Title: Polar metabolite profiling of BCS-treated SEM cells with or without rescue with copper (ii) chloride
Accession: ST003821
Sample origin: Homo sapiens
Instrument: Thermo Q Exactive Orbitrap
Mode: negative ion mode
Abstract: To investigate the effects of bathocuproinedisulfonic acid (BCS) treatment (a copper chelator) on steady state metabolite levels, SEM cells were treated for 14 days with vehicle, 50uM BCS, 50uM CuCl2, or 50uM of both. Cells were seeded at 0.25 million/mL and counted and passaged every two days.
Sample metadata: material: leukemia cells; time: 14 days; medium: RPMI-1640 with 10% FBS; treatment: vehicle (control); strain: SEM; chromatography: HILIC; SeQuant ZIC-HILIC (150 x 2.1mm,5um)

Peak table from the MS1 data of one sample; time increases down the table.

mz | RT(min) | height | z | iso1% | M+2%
476.084 | 10.00 | 1.1e5 | - | - | -
199.098 | 10.00 | 1.1e5 | - | - | -
303.045 | 10.00 | 1.0e5 | - | - | -
364.038 | 10.02 | 1.5e5 | - | - | -
125.024 | 10.02 | 4.0e5 | - | - | -
423.059 | 10.02 | 1.8e5 | - | - | -
169.015 | 10.02 | 1.3e5 | - | - | -
136.040 | 10.02 | 1.2e5 | - | - | -
93.001 | 10.02 | 1.1e5 | - | - | -
425.003 | 10.04 | 3.0e5 | - | - | -
259.010 | 10.04 | 1.9e5 | - | - | -
261.073 | 10.04 | 1.1e5 | - | - | -
390.037 | 10.05 | 7.6e5 | - | - | -
383.064 | 10.05 | 6.6e5 | - | - | -
96.977 | 10.05 | 3.2e5 | - | - | -
382.068 | 10.05 | 1.9e5 | - | - | -
441.070 | 10.05 | 1.9e5 | - | - | -
269.030 | 10.05 | 1.7e5 | - | - | -
188.982 | 10.05 | 1.5e5 | - | - | -
191.029 | 10.05 | 1.5e5 | - | - | -
717.068 | 10.05 | 1.4e5 | - | - | -
180.990 | 10.05 | 1.4e5 | - | - | -
201.982 | 10.05 | 1.2e5 | - | - | -
443.014 | 10.07 | 3.0e5 | 1 | 17 | -
130.999 | 10.07 | 2.3e5 | - | - | -
129.014 | 10.07 | 1.1e5 | - | - | -
231.015 | 10.07 | 1.1e5 | - | - | -
259.022 | 10.09 | 1.2e5 | - | - | -
408.047 | 10.10 | 1.7e6 | - | - | -
426.057 | 10.10 | 1.3e6 | - | - | -
294.994 | 10.10 | 3.0e5 | - | - | -
225.041 | 10.10 | 1.4e5 | - | - | -
566.114 | 10.10 | 1.3e5 | 1 | 25 | -
487.021 | 10.10 | 1.0e5 | - | - | -
99.009 | 10.12 | 1.6e6 | - | - | -
85.029 | 10.12 | 1.4e6 | - | - | -
71.014 | 10.12 | 4.4e5 | - | - | -
152.981 | 10.12 | 3.8e5 | - | - | -
382.080 | 10.12 | 3.3e5 | - | - | -
584.125 | 10.12 | 2.1e5 | - | - | -
405.029 | 10.12 | 2.0e5 | - | - | -
251.004 | 10.12 | 1.3e5 | - | - | -
146.983 | 10.12 | 1.2e5 | - | - | -
423.039 | 10.14 | 3.7e5 | - | - | -
343.030 | 10.14 | 1.7e5 | - | - | -
348.047 | 10.14 | 1.5e5 | - | - | -
133.014 | 10.15 | 3.5e5 | - | - | -
441.049 | 10.15 | 3.3e5 | 1 | 20 | -
323.029 | 10.15 | 1.7e5 | - | - | -
88.012 | 10.15 | 1.6e5 | - | - | -
421.073 | 10.15 | 1.5e5 | - | - | -
139.023 | 10.15 | 1.4e5 | - | - | -
321.064 | 10.15 | 1.3e5 | - | - | -
173.026 | 10.15 | 1.2e5 | - | - | -
362.042 | 10.15 | 1.1e5 | - | - | -
146.025 | 10.15 | 1.1e5 | - | - | -
361.040 | 10.17 | 1.3e5 | - | - | -
143.108 | 10.17 | 1.1e6 | - | - | -
347.043 | 10.17 | 1.1e6 | - | - | -
210.034 | 10.17 | 6.5e5 | 1 | 23 | -
364.057 | 10.17 | 5.3e5 | - | - | -
83.014 | 10.17 | 5.2e5 | - | - | -
411.048 | 10.17 | 2.8e5 | - | - | -
346.047 | 10.17 | 2.8e5 | - | - | -
217.016 | 10.17 | 2.5e5 | - | - | -
586.993 | 10.17 | 2.2e5 | - | - | -
303.053 | 10.17 | 2.1e5 | - | - | -
197.009 | 10.17 | 2.0e5 | - | - | -
191.029 | 10.17 | 1.8e5 | - | - | -
417.049 | 10.17 | 1.8e5 | - | - | -
191.011 | 10.17 | 1.6e5 | - | - | -
313.004 | 10.17 | 1.6e5 | - | - | -
395.028 | 10.17 | 1.1e5 | - | - | -
249.171 | 10.17 | 1.1e5 | - | - | -
73.029 | 10.20 | 3.5e5 | - | - | -
195.030 | 10.20 | 3.2e5 | - | - | -
425.038 | 10.20 | 2.5e5 | - | - | -
239.020 | 10.20 | 1.7e5 | - | - | -
396.047 | 10.20 | 1.6e5 | - | - | -
346.056 | 10.20 | 1.6e5 | - | - | -
135.971 | 10.20 | 1.5e5 | - | - | -
169.087 | 10.20 | 1.5e5 | - | - | -
466.002 | 10.20 | 1.4e5 | 1 | 30 | -
177.041 | 10.20 | 1.2e5 | - | - | -
397.043 | 10.22 | 7.5e5 | 1 | 14 | -
379.033 | 10.22 | 5.6e5 | 1 | 22 | -
378.036 | 10.22 | 1.3e5 | - | - | -
302.534 | 10.22 | 1.3e6 | 2 | 28 | -
403.033 | 10.22 | 4.0e5 | 1 | 18 | -
179.020 | 10.22 | 3.6e5 | - | - | -
371.047 | 10.22 | 2.8e5 | - | - | -
385.022 | 10.22 | 2.6e5 | 1 | 17 | -
389.057 | 10.22 | 2.3e5 | 1 | 24 | -
258.039 | 10.22 | 1.7e5 | - | - | -
185.046 | 10.22 | 1.6e5 | - | - | -
380.053 | 10.22 | 1.3e5 | - | - | -
409.062 | 10.22 | 1.3e5 | - | - | -
351.038 | 10.22 | 1.2e5 | - | - | -
402.037 | 10.22 | 1.1e5 | - | - | -
129.014 | 10.22 | 1.1e5 | - | - | -
